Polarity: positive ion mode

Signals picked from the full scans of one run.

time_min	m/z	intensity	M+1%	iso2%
2.78	115.968	1.0e1	-	-
2.81	186.965	2.3e1	-	-
2.82	102.015	8.1e0	-	-
2.85	203.144	4.7e1	-	-
2.85	233.159	3.9e1	-	-
2.85	199.061	8.1e0	-	-
2.86	132.107	1.1e1	-	-
2.88	186.960	2.9e1	-	-
2.88	112.025	8.1e0	-	-
2.89	159.966	1.1e1	-	-
2.93	342.223	4.7e1	-	-
2.93	112.964	1.3e1	-	-
2.93	319.147	3.5e1	-	-
2.94	115.965	1.1e1	-	-
2.94	117.937	1.0e1	-	-
2.95	158.009	1.3e1	-	-
2.98	100.506	9.0e0	-	-
3.00	499.110	1.0e1	-	-
3.02	114.972	1.4e1	-	-
3.02	499.124	1.3e1	47	-
3.03	373.242	8.1e0	-	-
3.04	298.106	4.9e1	-	-
3.04	155.006	1.4e1	-	-
3.07	141.963	5.8e1	-	-
3.08	231.173	3.9e1	-	-
3.08	152.001	8.1e0	-	-
3.09	116.070	8.1e0	-	-
3.10	158.006	1.8e1	-	-
3.11	229.163	3.2e1	-	-
3.13	139.022	8.1e0	-	-
3.16	142.971	8.1e0	-	-
3.17	128.955	4.4e1	-	-
3.18	143.963	8.1e0	-	-
3.20	206.107	2.7e1	-	-
3.20	111.025	2.6e1	-	-
3.20	146.062	2.3e1	-	-
3.21	192.071	2.2e1	-	-
3.21	111.021	1.7e1	-	-
3.21	308.184	1.2e1	-	-
3.21	237.096	1.1e1	-	-
3.22	307.176	6.1e1	-	-
3.22	140.046	8.1e0	-	-
3.25	115.970	1.2e1	-	-
3.26	128.953	4.8e1	-	-
3.26	114.970	9.9e0	-	-
3.28	186.962	3.4e1	-	-
3.32	441.102	8.1e0	-	-
3.33	130.972	4.7e1	-	-
3.35	141.961	4.9e1	-	-
3.36	115.966	1.2e1	-	-
3.36	110.019	1.0e1	-	-
3.37	111.019	2.2e1	-	-
3.37	128.955	4.4e1	-	-
3.38	599.174	3.7e1	-	-
3.38	581.160	2.8e1	-	-
3.38	114.093	1.6e1	-	-
3.40	159.965	1.0e1	-	-
3.41	102.093	2.3e1	-	-
3.43	130.970	4.8e1	-	-
3.43	147.046	2.2e1	-	-
3.46	184.974	8.3e0	-	-
3.47	139.024	8.1e0	-	-
3.48	100.507	8.9e0	-	-
3.49	145.932	1.2e1	-	-
3.50	186.959	2.9e1	-	-
3.50	111.980	1.1e1	-	-
3.51	113.970	6.3e1	-	-
3.51	141.960	5.1e1	-	-
3.52	155.003	1.5e1	-	-
3.54	111.986	1.6e1	-	-
3.55	457.120	2.6e1	19	-
3.55	363.111	9.1e0	-	-
3.56	743.200	2.0e1	-	-
3.57	436.184	2.9e1	-	-
3.58	141.961	5.4e1	11	-
3.60	607.618	4.4e1	-	-
3.60	635.079	2.8e1	-	-
3.61	681.095	2.2e1	-	-
3.61	582.379	1.5e1	-	-
3.61	596.149	1.1e1	-	-
3.61	117.941	9.1e0	-	-
3.63	130.165	1.7e1	-	-
3.65	156.971	8.1e0	-	-
3.66	112.019	1.2e1	-	-
3.67	186.962	2.6e1	-	-
3.69	100.510	9.1e0	-	-
3.70	656.195	2.7e1	-	-
3.70	115.968	1.4e1	-	-
3.70	147.054	1.2e1	-	-
3.71	743.205	3.0e1	-	-
3.71	773.221	2.6e1	-	-
3.73	366.138	8.1e0	-	-
3.74	112.962	1.1e1	-	-
3.75	406.167	4.5e1	-	-
3.75	145.935	1.3e1	-	-
3.76	130.969	4.2e1	-	-
3.76	110.019	1.4e1	-	-
3.78	102.018	8.2e0	-	-
3.79	608.623	4.8e1	-	-
3.79	265.167	3.6e1	-	-
3.79	620.115	9.5e0	-	-
3.79	547.581	9.1e0	-	-
3.80	680.084	5.6e1	-	-
3.80	1247.233	8.1e0	-	-
3.81	924.640	2.4e1	-	-
3.81	1193.312	1.9e1	-	-
3.81	724.063	1.9e1	-	-
3.81	598.171	1.8e1	-	-
3.81	676.109	1.6e1	-	-
3.81	586.293	1.5e1	-	-
3.81	647.165	1.1e1	-	-
3.81	609.117	4.6e1	33	-
3.81	1217.250	3.2e1	-	-
3.81	338.556	2.5e1	-	-
3.82	607.612	6.3e1	-	-
3.82	117.937	8.9e0	-	-
3.85	1215.239	6.4e1	-	-
3.85	634.570	2.0e1	-	-
3.85	924.167	1.8e1	-	-
3.85	1794.386	1.5e1	-	-
3.85	1214.710	9.1e0	-	-
3.86	925.660	1.2e1	-	-
3.86	603.140	5.9e1	-	-
3.86	318.034	2.4e1	-	-
3.86	407.170	1.0e1	-	-
3.87	406.172	5.3e1	-	-
3.87	1145.315	4.7e1	-	-
3.87	600.625	1.8e1	-	-
3.89	102.093	1.8e1	-	-
3.89	112.018	8.1e0	-	-
3.90	158.967	6.3e1	-	-
3.90	100.512	8.1e0	-	-
3.91	177.057	1.2e1	-	-
3.92	610.565	2.4e1	-	-
3.92	633.154	6.1e1	-	-
3.92	758.234	1.3e1	-	-
3.92	969.680	1.3e1	-	-
3.93	447.099	3.3e1	-	-
3.93	333.045	2.3e1	-	-
3.94	625.168	1.8e1	-	-
3.95	515.156	4.8e1	-	-
3.95	787.234	3.3e1	-	-
3.96	757.241	3.8e1	-	-
3.96	1001.163	1.0e1	-	-
3.97	640.281	3.1e1	-	-
3.97	128.954	3.3e1	-	-
3.98	291.179	5.1e1	-	-
3.98	115.967	1.2e1	-	-
3.99	186.957	2.6e1	-	-
4.00	432.011	3.9e1	-	-
4.00	479.974	1.4e1	-	-
4.01	435.982	5.2e1	-	-
4.01	476.997	1.0e1	-	-
4.01	635.310	9.1e0	-	-
4.02	727.045	2.2e1	-	-
4.02	434.011	1.6e1	-	-
4.03	610.273	3.3e1	-	-
4.03	652.820	5.4e1	-	-
4.03	102.091	2.1e1	-	-
4.04	111.986	1.6e1	-	-
4.05	110.020	1.0e1	-	-
4.06	592.119	5.7e1	-	-
4.06	565.720	3.6e1	-	-
4.06	141.960	3.5e1	-	-
4.06	1746.391	3.1e1	-	-
4.06	708.088	1.8e1	-	-
4.07	619.096	5.2e1	-	-
4.07	566.518	3.7e1	-	-
4.07	565.527	2.1e1	-	-
4.07	280.034	1.4e1	-	-
4.08	1295.244	2.1e1	-	-
4.08	678.161	1.0e1	-	-
4.09	479.059	2.8e1	-	-
4.10	438.002	4.4e1	-	-
4.10	610.282	3.9e1	-	-
4.10	612.177	3.4e1	-	-
4.10	102.095	1.5e1	-	-
4.13	151.045	4.2e1	-	-
4.13	431.102	4.2e1	-	-
4.13	171.997	1.1e1	-	-
4.13	100.513	8.1e0	-	-
4.14	353.065	8.3e0	-	-
4.14	141.962	5.9e1	-	-
4.14	774.217	3.7e1	-	-
4.14	186.965	2.6e1	-	-
4.15	569.639	1.4e1	-	-
4.15	112.019	1.3e1	-	-
4.15	143.956	9.1e0	-	-
4.16	619.079	3.4e1	-	-
4.16	330.558	3.2e1	-	-
4.16	603.115	1.9e1	-	-
4.16	591.620	1.5e1	-	-
4.17	664.083	3.7e1	-	-
4.18	102.091	2.0e1	-	-
4.18	158.007	1.7e1	-	-
4.18	1151.314	1.1e1	-	-
4.19	568.719	1.0e1	-	-
4.20	186.960	2.1e1	-	-
4.21	177.059	1.6e1	-	-
4.22	130.969	4.5e1	-	-
4.22	655.198	2.9e1	-	-
4.22	757.223	2.2e1	-	-
4.22	111.982	1.7e1	-	-
4.22	115.970	1.2e1	-	-
4.23	610.271	1.5e1	-	-
4.23	110.020	1.3e1	-	-
4.23	114.975	1.0e1	-	-
4.24	611.179	3.7e1	-	-
4.29	618.181	2.0e1	-	-
4.29	619.138	2.0e1	-	-
4.30	529.056	2.9e1	-	-
4.30	479.131	1.8e1	-	-
4.30	634.148	1.2e1	-	-
4.30	536.232	3.1e1	-	-
4.31	317.063	1.8e1	-	-
4.32	102.093	1.8e1	-	-
4.33	169.980	1.0e1	-	-
4.34	594.161	8.4e0	-	-
4.35	111.021	3.1e1	-	-
4.35	535.161	1.5e1	-	-
4.35	145.935	1.1e1	-	-
4.36	128.956	4.5e1	-	-
4.36	158.009	1.7e1	-	-
4.37	141.963	5.0e1	16	-
4.38	664.089	3.7e1	-	-
4.38	100.511	1.1e1	-	-
4.39	179.074	4.3e1	-	-
4.39	186.961	3.0e1	-	-
4.39	578.160	1.6e1	-	-
4.39	115.964	1.5e1	-	-
4.40	810.128	6.0e1	-	-
4.40	812.151	2.5e1	-	-
4.40	155.002	1.5e1	-	-
4.41	130.968	3.6e1	-	-
4.41	665.099	1.9e1	-	-
4.41	483.247	3.5e1	-	-
4.41	630.466	1.9e1	-	-
4.42	1302.290	5.6e1	113	63
4.42	681.132	5.2e1	-	-
4.42	840.141	4.2e1	-	-
4.42	1249.356	2.6e1	-	-
4.42	651.639	2.5e1	-	-
4.42	790.720	2.5e1	-	-
4.42	1464.319	2.4e1	-	-
4.42	340.052	2.1e1	-	-
4.42	656.216	1.5e1	-	-
4.42	720.103	1.3e1	-	-
4.42	768.100	1.2e1	-	-
4.43	819.212	5.5e1	-	-
4.43	657.174	2.3e1	-	-
4.43	559.076	2.1e1	-	-
4.43	421.081	1.8e1	-	-
4.43	803.231	1.7e1	-	-
4.44	337.063	1.3e1	-	-
4.44	339.084	9.1e0	-	-
4.46	158.005	1.9e1	-	-
4.47	577.165	1.6e1	-	-
4.47	114.972	1.2e1	-	-
4.47	581.157	1.0e1	-	-
4.48	155.045	1.0e1	-	-
4.48	737.738	9.1e0	-	-
4.49	736.762	2.1e1	133	-
4.49	159.975	1.1e1	-	-
4.50	771.236	4.8e1	-	-
4.50	112.018	1.8e1	-	-
4.50	100.513	1.1e1	-	-
4.50	110.020	1.1e1	-	-
4.50	169.974	9.5e0	-	-
4.52	801.238	5.5e1	-	-
4.52	653.140	5.4e1	-	-
4.52	169.982	8.1e0	-	-
4.53	158.007	1.6e1	-	-
4.54	309.069	2.2e1	-	-
4.54	577.175	1.9e1	47	-
4.55	102.099	2.0e1	-	-
4.55	115.968	1.9e1	-	-
4.56	435.131	2.0e1	-	-
4.56	158.001	1.6e1	-	-
4.57	130.971	5.2e1	-	-
4.59	186.962	3.4e1	-	-
4.59	100.509	1.4e1	-	-
4.59	111.982	1.4e1	-	-
4.60	594.138	8.1e0	-	-
4.61	111.021	4.2e1	-	-
4.61	566.169	8.1e0	-	-
4.62	611.179	1.9e1	-	-
4.63	370.248	2.6e1	-	-
4.65	669.177	6.3e1	-	-
4.65	358.149	5.3e1	-	-
4.65	577.166	2.5e1	-	-
4.65	521.210	2.2e1	-	-
4.66	538.242	5.6e1	-	-
4.66	609.189	2.3e1	-	-
4.66	102.094	1.9e1	-	-
4.67	759.221	3.0e1	-	-
4.67	111.985	1.9e1	-	-
4.67	610.212	1.4e1	-	-
4.68	110.017	9.1e0	-	-
4.68	130.971	4.4e1	-	-
4.68	165.060	2.5e1	-	-
4.71	851.290	1.1e1	-	-
4.74	145.929	1.4e1	-	-
4.74	316.044	8.1e0	-	-
4.75	344.256	2.0e1	-	-
4.76	331.091	2.5e1	-	-
4.76	481.124	1.4e1	-	-
4.77	111.990	1.5e1	-	-
4.77	139.994	8.1e0	-	-
4.78	130.970	4.7e1	-	-
4.79	578.170	1.8e1	-	-
4.79	128.956	5.2e1	-	-
4.79	595.178	3.6e1	-	-
4.79	186.958	2.9e1	-	-
4.81	207.074	2.3e1	-	-
4.81	145.934	1.7e1	-	-
4.82	156.975	1.3e1	-	-
4.83	110.019	1.3e1	-	-
4.84	855.155	6.1e1	43	-
4.84	155.000	1.8e1	-	-
4.85	147.048	3.4e1	-	-
4.85	823.222	2.7e1	-	-
4.85	100.512	1.0e1	-	-
4.85	854.148	5.2e1	-	-
4.85	177.059	5.0e1	-	-
4.85	565.147	1.2e1	-	-
4.86	177.055	5.5e1	-	-
4.86	795.135	3.8e1	-	-
4.86	1594.375	3.6e1	-	-
4.86	1625.395	1.8e1	-	-
4.86	112.966	1.2e1	-	-
4.87	547.058	1.4e1	-	-
4.88	793.207	3.6e1	-	-
4.88	827.149	3.4e1	-	-
4.90	413.075	2.0e1	-	-
4.91	186.962	4.0e1	-	-
4.91	595.185	2.8e1	-	-
4.91	385.135	2.7e1	-	-
4.91	145.934	1.4e1	-	-
4.92	111.990	2.0e1	-	-
4.92	626.198	1.2e1	-	-
4.93	128.957	4.6e1	-	-
4.93	115.966	1.4e1	-	-
4.93	143.963	1.0e1	-	-
4.94	624.289	1.6e1	-	-
4.96	624.289	1.6e1	-	-
4.96	169.985	1.1e1	-	-
4.96	102.015	9.1e0	-	-
4.97	182.192	5.2e1	-	-
5.00	110.022	1.8e1	-	-
5.01	671.207	3.9e1	-	-
5.01	594.282	3.1e1	-	-
5.01	169.979	1.8e1	-	-
5.02	510.244	2.6e1	-	-
5.02	625.312	9.1e0	-	-
5.03	143.967	9.1e0	-	-
5.04	145.933	1.0e1	-	-
5.04	463.127	9.1e0	-	-
5.04	102.013	8.1e0	-	-
5.05	569.334	2.4e1	-	-
5.05	112.017	2.1e1	-	-
5.06	655.205	3.8e1	-	-
5.06	115.972	1.6e1	-	-
5.07	595.295	1.2e1	-	-
5.07	139.992	1.1e1	-	-
5.07	590.200	8.9e0	-	-
5.09	527.161	4.7e1	-	-
5.09	528.181	1.8e1	-	-
5.10	331.089	2.4e1	-	-
5.10	155.001	2.1e1	-	-
5.11	112.015	1.6e1	-	-
5.12	552.280	1.6e1	-	-
5.12	127.042	1.4e1	-	-
5.12	182.191	9.4e0	-	-
5.12	128.954	4.8e1	-	-
5.12	186.959	3.3e1	-	-
5.12	351.075	3.0e1	-	-
5.12	552.252	2.2e1	-	-
5.13	115.967	1.7e1	-	-
5.13	570.198	1.6e1	-	-
5.14	596.178	9.1e0	-	-
5.16	159.969	1.1e1	-	-
5.16	114.976	1.1e1	-	-
5.17	588.327	1.5e1	-	-
5.18	799.173	1.7e1	-	-
5.18	241.884	9.1e0	-	-
5.20	297.220	1.3e1	-	-
5.21	659.206	6.0e1	-	-
5.22	433.107	2.0e1	-	-
5.22	201.017	9.1e0	-	-
5.22	130.010	8.1e0	-	-
5.24	105.038	2.3e1	-	-
5.24	401.171	1.3e1	-	-
5.24	355.102	1.2e1	-	-
5.24	123.043	1.0e1	-	-
5.25	579.147	1.4e1	-	-
5.26	145.938	1.6e1	-	-
5.27	141.962	5.9e1	-	-
5.29	186.963	3.5e1	-	-
5.29	592.069	5.4e1	-	-
5.29	590.086	2.5e1	-	-
